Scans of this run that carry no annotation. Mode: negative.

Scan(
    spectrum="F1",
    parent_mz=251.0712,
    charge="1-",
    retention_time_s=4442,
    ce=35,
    peaks=[
    (232.9757,37),
    (232.0423,4),
    (223.0169,36),
    (222.0971,41),
    (220.9100,8),
    (214.7938,26),
    (210.0158,16),
    (209.1333,13),
    (208.1096,51),
    (207.0398,100),
    (194.0929,11),
    (179.1168,6),
    (165.1290,6),
    (145.9842,10),
    (142.9084,9)
]
)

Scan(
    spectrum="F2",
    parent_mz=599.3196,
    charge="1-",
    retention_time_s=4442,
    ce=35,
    peaks=[
    (581.0900,3),
    (554.4366,3),
    (553.3678,1),
    (552.6556,2),
    (526.2647,1),
    (494.5150,1),
    (437.2751,1),
    (420.2993,1),
    (419.3587,31),
    (333.1906,2),
    (315.1420,30),
    (283.3199,100),
    (240.9847,25),
    (223.0277,3)
]
)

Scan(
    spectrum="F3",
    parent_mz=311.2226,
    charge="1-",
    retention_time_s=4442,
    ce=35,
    peaks=[
    (296.2635,3),
    (294.0910,1),
    (293.2294,100),
    (291.2004,3),
    (275.3235,28),
    (267.2216,3),
    (253.2558,12),
    (249.3045,2),
    (237.1982,2),
    (235.1735,27),
    (231.2129,4),
    (223.2289,78),
    (219.2799,1),
    (182.9392,4),
    (181.0465,2),
    (143.1304,1)
]
)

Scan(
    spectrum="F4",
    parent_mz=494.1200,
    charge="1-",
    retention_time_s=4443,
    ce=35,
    peaks=[
    (479.4265,3),
    (478.2269,3),
    (476.7385,5),
    (475.6885,4),
    (462.1302,1),
    (459.2602,1),
    (458.3060,53),
    (457.2376,50),
    (456.2477,100),
    (455.2610,22),
    (449.2314,2),
    (447.7899,1),
    (435.1756,1),
    (433.9672,1),
    (365.2552,1),
    (202.9088,1)
]
)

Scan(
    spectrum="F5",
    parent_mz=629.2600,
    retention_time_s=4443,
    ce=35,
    peaks=[
    (614.5684,3),
    (611.8808,2),
    (611.1912,5),
    (597.2800,100),
    (594.2400,1),
    (593.2612,3),
    (585.2802,24),
    (584.4312,2),
    (583.1049,1),
    (569.0754,2),
    (561.1664,1),
    (554.7952,3),
    (553.4456,9),
    (544.5966,1),
    (531.4266,1),
    (476.2764,3),
    (467.4106,1),
    (444.3430,1),
    (432.3683,28),
    (431.1810,11),
    (430.3342,19),
    (416.4349,5),
    (414.2022,3),
    (386.2037,18),
    (379.3074,2),
    (362.1371,1),
    (348.2048,2),
    (311.0752,1)
]
)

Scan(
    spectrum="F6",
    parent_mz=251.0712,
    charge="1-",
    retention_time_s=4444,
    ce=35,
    peaks=[
    (233.1346,16),
    (232.1452,3),
    (223.1565,47),
    (222.1571,20),
    (214.8849,20),
    (209.2105,26),
    (208.0756,23),
    (207.2109,100),
    (205.9653,8),
    (189.1569,6),
    (181.0377,7),
    (180.1582,6),
    (174.1027,4),
    (169.0234,4),
    (160.8169,10),
    (153.0672,4),
    (145.9244,5),
    (111.0828,3)
]
)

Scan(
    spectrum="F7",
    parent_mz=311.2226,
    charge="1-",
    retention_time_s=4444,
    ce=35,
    peaks=[
    (296.1097,2),
    (293.2856,100),
    (283.2812,1),
    (275.2758,43),
    (273.1823,1),
    (267.2412,2),
    (253.2387,8),
    (249.2429,2),
    (237.2319,1),
    (235.1935,27),
    (231.2710,2),
    (225.1501,2),
    (223.1653,80),
    (205.1515,2),
    (183.1970,3)
]
)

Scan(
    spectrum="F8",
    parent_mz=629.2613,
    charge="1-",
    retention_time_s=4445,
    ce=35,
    peaks=[
    (620.6789,2),
    (614.4962,4),
    (611.5192,3),
    (610.6444,2),
    (601.7172,1),
    (597.4130,100),
    (596.8043,11),
    (593.3839,3),
    (585.2450,44),
    (571.6143,2),
    (565.0101,2),
    (561.2108,3),
    (553.3862,6),
    (551.1138,2),
    (525.4526,1),
    (519.1431,1),
    (477.4897,1),
    (455.3781,1),
    (452.0471,1),
    (434.8347,2),
    (432.3798,28),
    (431.2836,24),
    (430.0731,32),
    (416.2210,2),
    (386.3273,25),
    (377.9646,2),
    (372.1317,2),
    (286.2893,2)
]
)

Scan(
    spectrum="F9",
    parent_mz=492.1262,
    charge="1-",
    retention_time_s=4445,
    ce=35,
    peaks=[
    (480.4296,1),
    (478.9946,2),
    (477.5105,2),
    (476.3727,2),
    (475.4965,3),
    (459.3726,2),
    (458.3083,97),
    (457.2239,37),
    (456.2107,100),
    (455.1866,9),
    (450.3821,6),
    (449.5280,2),
    (447.1950,2),
    (440.2494,3),
    (407.2903,1),
    (404.2736,2),
    (398.1078,2),
    (229.1486,1)
]
)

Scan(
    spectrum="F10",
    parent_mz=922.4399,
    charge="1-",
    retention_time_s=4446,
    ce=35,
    peaks=[
    (903.8585,9),
    (899.6185,9),
    (885.6647,5),
    (863.8597,14),
    (859.0856,4),
    (850.6526,4),
    (849.9643,1),
    (847.3904,1),
    (831.2407,4),
    (824.3959,5),
    (810.3417,3),
    (760.6010,3),
    (746.0969,1),
    (672.4362,10),
    (638.2513,6),
    (580.4687,49),
    (578.0979,2),
    (562.4606,63),
    (532.1647,2),
    (520.6305,5),
    (478.5146,34),
    (448.4338,1),
    (436.3291,100),
    (393.3036,2),
    (375.2887,7)
]
)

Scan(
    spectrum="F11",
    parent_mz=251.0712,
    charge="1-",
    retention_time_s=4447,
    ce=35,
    peaks=[
    (235.9305,5),
    (234.1603,18),
    (233.0828,19),
    (224.1624,23),
    (223.1055,89),
    (221.9364,35),
    (216.9924,8),
    (215.9120,7),
    (215.0289,9),
    (210.1831,4),
    (209.2514,26),
    (208.1404,80),
    (207.1247,100),
    (205.9909,19),
    (196.9978,4),
    (195.2440,14),
    (179.1725,7),
    (178.2056,3),
    (164.0647,3),
    (152.9985,2),
    (140.9585,2),
    (126.9608,3),
    (100.8730,3)
]
)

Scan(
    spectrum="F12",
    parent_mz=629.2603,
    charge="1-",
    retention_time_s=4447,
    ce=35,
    peaks=[
    (611.1224,5),
    (599.2167,2),
    (597.2519,100),
    (594.0831,1),
    (593.3254,4),
    (588.5178,1),
    (585.1212,29),
    (579.4700,2),
    (561.2462,4),
    (560.5953,2),
    (553.2636,12),
    (542.9633,1),
    (476.3410,3),
    (432.2291,42),
    (431.3259,9),
    (430.2444,19),
    (420.3821,1),
    (416.2153,10),
    (388.4005,16),
    (386.2313,21),
    (241.0462,1)
]
)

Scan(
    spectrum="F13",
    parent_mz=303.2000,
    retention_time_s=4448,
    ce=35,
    peaks=[
    (287.2294,3),
    (285.2060,100),
    (259.1435,1)
]
)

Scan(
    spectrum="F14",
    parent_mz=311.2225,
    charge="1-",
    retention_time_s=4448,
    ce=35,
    peaks=[
    (298.0897,4),
    (296.9645,2),
    (295.2719,2),
    (294.3292,100),
    (293.2772,69),
    (292.1344,3),
    (277.0220,4),
    (276.2076,34),
    (275.1359,23),
    (269.2096,1),
    (267.1500,2),
    (265.0311,1),
    (254.3013,3),
    (253.2074,5),
    (238.2288,1),
    (237.2683,2),
    (236.1939,20),
    (235.0944,19),
    (232.1517,2),
    (231.1937,3),
    (224.1825,51),
    (223.1300,67),
    (209.0159,1),
    (207.1465,1),
    (206.2237,2),
    (201.1098,3),
    (183.2041,2)
]
)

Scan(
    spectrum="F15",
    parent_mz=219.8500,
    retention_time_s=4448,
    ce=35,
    peaks=[
    (202.9515,9),
    (201.8326,100),
    (201.1396,24),
    (190.0303,3),
    (185.0421,3),
    (183.8530,1),
    (183.1067,2),
    (181.9487,2),
    (177.2191,3),
    (176.1535,2),
    (175.1015,3),
    (173.0369,6),
    (147.9996,1),
    (143.0882,1),
    (139.0237,2),
    (111.9260,2)
]
)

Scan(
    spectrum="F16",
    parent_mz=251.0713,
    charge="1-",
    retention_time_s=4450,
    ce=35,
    peaks=[
    (234.8566,3),
    (234.1218,5),
    (233.2654,11),
    (225.0640,3),
    (224.2075,55),
    (223.1504,63),
    (222.2499,30),
    (216.8639,35),
    (215.9079,11),
    (215.1644,6),
    (209.8876,3),
    (209.0478,21),
    (208.1208,100),
    (207.1642,90),
    (205.1797,2),
    (195.0510,12),
    (194.1303,4),
    (193.0003,5),
    (182.9959,2),
    (180.2075,9),
    (178.9123,11),
    (164.9832,15),
    (120.1629,3),
    (118.0241,5),
    (107.0541,3),
    (104.9160,6)
]
)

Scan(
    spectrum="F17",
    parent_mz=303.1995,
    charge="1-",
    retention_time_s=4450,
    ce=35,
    peaks=[
    (287.2261,3),
    (285.2172,100),
    (259.2783,1)
]
)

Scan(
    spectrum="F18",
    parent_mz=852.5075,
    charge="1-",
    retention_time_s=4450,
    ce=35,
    peaks=[
    (834.4964,1),
    (828.8113,1),
    (816.3804,2),
    (807.3416,2),
    (793.5411,100),
    (792.8591,72),
    (781.5134,11),
    (766.5959,2),
    (749.2259,1),
    (721.3882,5),
    (713.7766,4),
    (701.3758,11),
    (669.4012,4),
    (553.4549,1),
    (466.1964,2),
    (375.4573,3),
    (295.2547,2)
]
)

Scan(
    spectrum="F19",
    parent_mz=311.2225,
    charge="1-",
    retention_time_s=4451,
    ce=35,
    peaks=[
    (298.2866,3),
    (296.9767,4),
    (294.2466,100),
    (293.1641,79),
    (291.1029,4),
    (285.1689,1),
    (277.2148,1),
    (276.2302,37),
    (275.2008,21),
    (274.3207,2),
    (267.2987,2),
    (265.1348,1),
    (254.2620,9),
    (253.1570,4),
    (242.8815,1),
    (236.2177,15),
    (235.2374,20),
    (232.1348,5),
    (231.1129,1),
    (224.2463,62),
    (223.1306,68),
    (207.1820,3),
    (206.1327,1),
    (200.9674,2),
    (182.8331,2),
    (172.2042,1),
    (135.0272,1),
    (133.1695,1)
]
)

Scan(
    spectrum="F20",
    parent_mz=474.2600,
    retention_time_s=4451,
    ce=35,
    peaks=[
    (460.2011,2),
    (459.0752,1),
    (456.2317,3),
    (455.3354,1),
    (439.4351,1),
    (438.2043,3),
    (437.5118,1),
    (436.3911,2),
    (427.8385,2),
    (277.3476,100),
    (214.1887,2)
]
)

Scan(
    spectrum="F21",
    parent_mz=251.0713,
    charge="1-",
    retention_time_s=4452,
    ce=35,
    peaks=[
    (235.0916,9),
    (225.2306,20),
    (224.1299,23),
    (223.0496,100),
    (222.0625,55),
    (214.9619,8),
    (210.8471,13),
    (210.0453,6),
    (209.0809,70),
    (208.1267,36),
    (206.1014,26),
    (195.1532,20),
    (193.1423,9),
    (189.1785,4),
    (183.9440,6),
    (180.0185,22),
    (178.9375,4),
    (177.1801,4),
    (165.0851,3),
    (160.9361,6),
    (149.1809,7),
    (137.0573,4),
    (126.9868,3),
    (111.0159,4),
    (97.0353,6)
]
)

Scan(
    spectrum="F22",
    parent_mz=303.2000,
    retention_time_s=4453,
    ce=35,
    peaks=[
    (287.2414,2),
    (285.2214,100)
]
)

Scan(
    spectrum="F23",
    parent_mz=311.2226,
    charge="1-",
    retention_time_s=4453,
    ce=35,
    peaks=[
    (298.1787,9),
    (297.2356,2),
    (295.1401,1),
    (294.2470,100),
    (293.2333,72),
    (291.2964,3),
    (276.2665,35),
    (274.0049,2),
    (270.3307,1),
    (269.1200,1),
    (254.0663,5),
    (253.0887,7),
    (238.1592,1),
    (237.2356,3),
    (235.1749,27),
    (232.2642,4),
    (231.2266,3),
    (224.2378,60),
    (223.1418,66),
    (205.1792,2),
    (202.0873,2),
    (201.1609,3),
    (184.0170,4),
    (177.0930,1)
]
)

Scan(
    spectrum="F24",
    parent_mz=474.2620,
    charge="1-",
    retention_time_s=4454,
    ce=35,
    peaks=[
    (460.2591,1),
    (430.3158,1),
    (277.2598,100),
    (213.9976,2)
]
)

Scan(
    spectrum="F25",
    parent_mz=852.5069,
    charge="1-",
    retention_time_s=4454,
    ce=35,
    peaks=[
    (835.3810,3),
    (793.5858,100),
    (792.7632,53),
    (788.5458,1),
    (781.3099,6),
    (762.0476,3),
    (721.6807,2),
    (701.3206,3),
    (669.6429,2),
    (651.2408,1),
    (550.6115,1),
    (295.3022,4)
]
)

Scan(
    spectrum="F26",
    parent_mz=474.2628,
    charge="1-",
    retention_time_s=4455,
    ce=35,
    peaks=[
    (460.2129,2),
    (438.2128,4),
    (436.3705,1),
    (430.2462,2),
    (428.1921,1),
    (277.3107,100),
    (214.1517,1)
]
)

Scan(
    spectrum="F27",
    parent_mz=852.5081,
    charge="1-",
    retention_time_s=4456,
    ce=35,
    peaks=[
    (833.5795,2),
    (809.5880,1),
    (808.9507,1),
    (793.5995,100),
    (792.7084,33),
    (781.4264,6),
    (721.2406,1),
    (713.5522,1),
    (701.4626,8),
    (669.5395,4),
    (569.4271,2),
    (295.1221,2)
]
)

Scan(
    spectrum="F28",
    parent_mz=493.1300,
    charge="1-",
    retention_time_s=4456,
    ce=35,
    peaks=[
    (479.1895,2),
    (478.1693,2),
    (475.4274,2),
    (474.4934,3),
    (458.2537,8),
    (457.2333,91),
    (456.2251,100),
    (455.2182,47),
    (454.2271,39),
    (449.3918,4),
    (448.5090,3),
    (447.6708,2),
    (403.0202,2),
    (345.1552,2)
]
)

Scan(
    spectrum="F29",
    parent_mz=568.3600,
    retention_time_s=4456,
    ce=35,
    peaks=[
    (554.4289,2),
    (550.5516,1),
    (540.5558,1),
    (537.2619,2),
    (532.1186,21),
    (524.0422,1),
    (522.0915,2),
    (518.6148,1),
    (509.4043,2),
    (508.4078,100),
    (403.4109,1),
    (383.4307,2),
    (362.1768,1),
    (353.3152,1),
    (302.8002,1),
    (264.0183,1),
    (166.9420,1)
]
)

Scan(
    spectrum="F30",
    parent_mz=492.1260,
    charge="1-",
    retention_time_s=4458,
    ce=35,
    peaks=[
    (476.3494,2),
    (456.3153,100),
    (455.2549,28),
    (454.1905,38),
    (445.5009,2)
]
)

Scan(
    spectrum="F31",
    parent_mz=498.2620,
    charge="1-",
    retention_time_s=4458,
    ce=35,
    peaks=[
    (481.2376,4),
    (480.4305,3),
    (468.0923,2),
    (466.3448,1),
    (463.2368,2),
    (462.2132,22),
    (460.3190,4),
    (455.9515,2),
    (454.2782,1),
    (453.2215,1),
    (452.3069,1),
    (439.0302,3),
    (301.3400,100),
    (283.0875,2),
    (257.2812,20),
    (214.0719,3),
    (203.1417,2)
]
)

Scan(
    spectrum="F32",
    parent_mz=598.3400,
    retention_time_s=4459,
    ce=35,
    peaks=[
    (584.2224,14),
    (582.3393,11),
    (580.2820,26),
    (569.8996,7),
    (562.0633,11),
    (559.8222,10),
    (554.4523,32),
    (553.1779,31),
    (551.9616,7),
    (536.5738,34),
    (525.4576,13),
    (509.4883,14),
    (502.0031,5),
    (491.2932,5),
    (481.1345,6),
    (448.1175,6),
    (442.2788,9),
    (419.3344,45),
    (380.3306,40),
    (363.4385,7),
    (323.1464,5),
    (315.2021,40),
    (311.1914,5),
    (284.2920,8),
    (283.3472,100),
    (241.0106,28),
    (224.0513,11),
    (199.0510,30)
]
)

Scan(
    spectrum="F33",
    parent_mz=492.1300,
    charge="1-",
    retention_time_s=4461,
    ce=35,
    peaks=[
    (474.3347,1),
    (473.4498,2),
    (457.2783,2),
    (456.3235,100),
    (455.4809,29),
    (454.2382,49),
    (448.2269,2)
]
)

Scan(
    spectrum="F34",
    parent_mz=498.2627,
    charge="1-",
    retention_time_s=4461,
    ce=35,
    peaks=[
    (484.2383,1),
    (480.3655,1),
    (463.1494,2),
    (462.2058,18),
    (460.3286,2),
    (454.2266,3),
    (414.0372,2),
    (301.3407,100),
    (263.9323,1),
    (257.3081,28),
    (214.1279,6),
    (203.0680,3)
]
)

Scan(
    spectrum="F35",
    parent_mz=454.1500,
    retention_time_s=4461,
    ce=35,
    peaks=[
    (439.9583,3),
    (439.1913,27),
    (437.2431,3),
    (435.4760,8),
    (434.7222,3),
    (426.2942,3),
    (422.3633,2),
    (419.1664,12),
    (418.2876,6),
    (417.2569,9),
    (415.2356,5),
    (410.4200,2),
    (409.6892,8),
    (408.2923,12),
    (407.3593,9),
    (397.2088,2),
    (393.3795,16),
    (366.0376,2),
    (352.3680,2),
    (341.2718,3),
    (313.1196,2),
    (285.0560,1),
    (220.8559,2),
    (218.8406,3),
    (215.9225,3),
    (200.9357,100),
    (199.0150,2),
    (164.8864,3)
]
)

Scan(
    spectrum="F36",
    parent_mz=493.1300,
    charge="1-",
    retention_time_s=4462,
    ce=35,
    peaks=[
    (478.1393,4),
    (476.9988,5),
    (475.4035,1),
    (466.1486,1),
    (464.6928,1),
    (460.4083,1),
    (458.1882,6),
    (457.2213,92),
    (456.2824,100),
    (455.2573,50),
    (454.2135,31),
    (450.4010,1),
    (449.3401,6),
    (448.3261,7),
    (407.9764,1),
    (404.6999,2),
    (403.4934,1),
    (379.1685,1),
    (354.0508,1)
]
)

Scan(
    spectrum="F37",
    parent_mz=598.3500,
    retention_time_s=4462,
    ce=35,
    peaks=[
    (581.4744,21),
    (580.4504,53),
    (564.3651,11),
    (562.0920,55),
    (559.9590,33),
    (555.3357,9),
    (554.3267,92),
    (553.1910,83),
    (552.2598,23),
    (537.4758,22),
    (536.4940,16),
    (535.3613,18),
    (519.1604,8),
    (510.9297,16),
    (492.1317,18),
    (454.2866,9),
    (451.2495,10),
    (419.4501,54),
    (398.4593,24),
    (380.2356,100),
    (315.1821,27),
    (313.1283,27),
    (252.2254,22),
    (241.0666,39),
    (224.2390,28),
    (199.8026,15),
    (199.0195,28),
    (197.1979,11)
]
)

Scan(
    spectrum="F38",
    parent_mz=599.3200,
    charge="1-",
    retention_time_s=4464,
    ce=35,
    peaks=[
    (593.2750,1),
    (584.2839,1),
    (581.3845,5),
    (580.4119,2),
    (562.7715,1),
    (555.2414,2),
    (554.4355,1),
    (451.3421,2),
    (419.3053,28),
    (408.3411,1),
    (380.1108,3),
    (315.1323,26),
    (283.3099,100),
    (241.0738,25),
    (222.9454,3),
    (198.9758,6)
]
)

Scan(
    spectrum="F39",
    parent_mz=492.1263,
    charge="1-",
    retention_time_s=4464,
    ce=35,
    peaks=[
    (477.1276,1),
    (476.1839,1),
    (457.1898,1),
    (456.2477,100),
    (455.3786,23),
    (454.1974,46),
    (448.3153,1)
]
)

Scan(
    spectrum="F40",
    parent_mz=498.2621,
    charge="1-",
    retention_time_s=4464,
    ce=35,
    peaks=[
    (479.7863,2),
    (462.2183,12),
    (460.1935,2),
    (339.2357,1),
    (301.3267,100),
    (257.3157,24),
    (223.0090,1),
    (214.0790,3),
    (203.1069,1)
]
)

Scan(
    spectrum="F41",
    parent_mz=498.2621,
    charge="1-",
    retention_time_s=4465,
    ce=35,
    peaks=[
    (485.3910,2),
    (484.2829,6),
    (482.1911,2),
    (481.1217,9),
    (465.4080,4),
    (464.2389,8),
    (463.4108,13),
    (462.6683,8),
    (461.3963,5),
    (455.2752,4),
    (453.3310,4),
    (451.3185,5),
    (448.1597,2),
    (444.4381,4),
    (441.0827,6),
    (431.2943,3),
    (426.3140,5),
    (407.2025,3),
    (382.1731,2),
    (307.3434,2),
    (302.3518,84),
    (301.2744,100),
    (258.2899,34),
    (257.2659,26),
    (214.2373,5),
    (204.1793,2),
    (203.1280,2),
    (153.0459,3)
]
)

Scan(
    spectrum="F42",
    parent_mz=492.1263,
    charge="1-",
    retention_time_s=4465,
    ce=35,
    peaks=[
    (478.2941,2),
    (476.2241,1),
    (475.3871,1),
    (458.3178,4),
    (457.2094,57),
    (456.2538,100),
    (455.2515,25),
    (454.2122,38),
    (449.2220,2),
    (448.4531,2),
    (446.1185,1),
    (202.7994,2)
]
)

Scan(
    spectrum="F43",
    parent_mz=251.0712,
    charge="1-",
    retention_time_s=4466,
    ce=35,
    peaks=[
    (236.1727,17),
    (234.7827,9),
    (233.2000,45),
    (223.2413,83),
    (222.0084,12),
    (217.9976,19),
    (215.8617,16),
    (214.9317,100),
    (208.9274,63),
    (208.1834,89),
    (207.1370,99),
    (195.2385,17),
    (194.1159,16),
    (180.9762,19),
    (179.0158,15),
    (160.8418,18),
    (155.1618,11),
    (129.8691,15),
    (112.1108,10)
]
)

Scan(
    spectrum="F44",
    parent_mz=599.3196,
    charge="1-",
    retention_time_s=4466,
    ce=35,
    peaks=[
    (585.1255,4),
    (581.4555,3),
    (580.4066,3),
    (568.2046,2),
    (563.3326,2),
    (555.5102,2),
    (554.3719,5),
    (553.4111,1),
    (538.7460,2),
    (537.2540,3),
    (536.1424,1),
    (513.1488,1),
    (510.2849,2),
    (478.2941,1),
    (451.2988,2),
    (437.3868,4),
    (419.2408,38),
    (381.3226,3),
    (380.3154,3),
    (333.1581,2),
    (315.1362,34),
    (284.0909,1),
    (283.2897,100),
    (255.0831,1),
    (241.0447,39),
    (223.8498,2),
    (222.8931,2),
    (199.2009,4)
]
)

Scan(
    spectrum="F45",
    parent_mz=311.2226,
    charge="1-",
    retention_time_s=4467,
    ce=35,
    peaks=[
    (293.2523,100),
    (291.1393,3),
    (275.2861,54),
    (267.1927,3),
    (265.2589,1),
    (253.2408,4),
    (249.2874,2),
    (247.1499,1),
    (237.2406,2),
    (235.2428,18),
    (231.2666,4),
    (223.2184,47),
    (211.1643,2),
    (201.1526,62),
    (199.1532,2),
    (195.1247,1),
    (183.0284,4),
    (171.1075,14),
    (165.1299,1),
    (121.1489,1)
]
)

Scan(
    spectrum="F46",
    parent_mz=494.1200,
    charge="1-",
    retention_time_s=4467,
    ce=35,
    peaks=[
    (478.8348,4),
    (476.2003,4),
    (459.3847,2),
    (458.2586,62),
    (457.2750,35),
    (456.2343,100),
    (455.1621,13),
    (432.4339,1),
    (356.2417,2),
    (271.8056,1),
    (219.7445,4)
]
)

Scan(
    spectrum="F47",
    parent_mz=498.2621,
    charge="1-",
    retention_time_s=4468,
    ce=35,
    peaks=[
    (484.3299,3),
    (481.4006,3),
    (480.7915,2),
    (471.2381,3),
    (469.3994,15),
    (468.3662,3),
    (464.2380,11),
    (463.2793,15),
    (462.3203,5),
    (455.0547,7),
    (453.8773,6),
    (453.0409,5),
    (441.4564,2),
    (440.4987,1),
    (439.3524,1),
    (431.5089,2),
    (347.7632,2),
    (302.3265,100),
    (301.2894,72),
    (284.9745,1),
    (284.3077,1),
    (280.1692,1),
    (275.1016,2),
    (258.1910,22),
    (257.2494,21),
    (214.0643,4),
    (204.2007,3),
    (153.9819,1)
]
)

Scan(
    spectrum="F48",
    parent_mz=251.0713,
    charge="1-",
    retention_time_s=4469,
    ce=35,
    peaks=[
    (236.2339,11),
    (234.9925,4),
    (233.1785,30),
    (224.1839,15),
    (223.1584,100),
    (222.1358,69),
    (214.8842,57),
    (209.1551,24),
    (208.0693,30),
    (207.2030,93),
    (206.2502,21),
    (195.1450,12),
    (193.1972,10),
    (191.0787,5),
    (183.1287,3),
    (181.0099,15),
    (178.9784,21),
    (177.0697,3),
    (152.9369,3),
    (149.0145,5),
    (134.0285,6),
    (99.0117,4)
]
)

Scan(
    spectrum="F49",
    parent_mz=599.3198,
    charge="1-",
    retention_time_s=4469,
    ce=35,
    peaks=[
    (584.4758,1),
    (583.2922,2),
    (581.4290,4),
    (580.6990,2),
    (561.4327,3),
    (554.3054,7),
    (552.9159,1),
    (523.1288,1),
    (437.3760,2),
    (420.3234,1),
    (419.3419,34),
    (380.2245,3),
    (333.1592,1),
    (315.1708,31),
    (284.3012,2),
    (283.3560,100),
    (259.1345,1),
    (241.0415,28),
    (223.9909,2),
    (223.0222,1),
    (199.1621,3)
]
)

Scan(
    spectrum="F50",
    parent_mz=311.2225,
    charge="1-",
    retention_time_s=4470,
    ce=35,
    peaks=[
    (293.2520,100),
    (291.2375,3),
    (275.2603,48),
    (267.0159,3),
    (265.3298,1),
    (251.1886,1),
    (241.1893,2),
    (237.1748,1),
    (235.1724,12),
    (231.2746,4),
    (223.2242,40),
    (211.1184,2),
    (201.1632,65),
    (184.0226,1),
    (183.1707,3),
    (171.1367,15),
    (155.1163,1),
    (139.0799,1)
]
)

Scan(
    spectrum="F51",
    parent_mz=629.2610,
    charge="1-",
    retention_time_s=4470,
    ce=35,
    peaks=[
    (613.3237,1),
    (610.8619,5),
    (597.3414,100),
    (593.2466,2),
    (585.3052,35),
    (584.6566,14),
    (583.3503,4),
    (582.2364,2),
    (571.1497,3),
    (561.0535,2),
    (553.3799,12),
    (541.5139,1),
    (540.4625,1),
    (535.2021,2),
    (515.9052,2),
    (477.5024,2),
    (476.5000,2),
    (457.4896,2),
    (439.2812,1),
    (432.3583,26),
    (431.2571,16),
    (430.3126,10),
    (388.3639,4),
    (386.2233,19),
    (371.2681,2),
    (362.3965,1),
    (285.1093,1)
]
)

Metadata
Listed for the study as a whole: food metagenome, blank sample
Instrument: LTQ-FT (Thermo Fisher Scientific)
This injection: food: Pork sausage Vienna; organism: food metagenome
Data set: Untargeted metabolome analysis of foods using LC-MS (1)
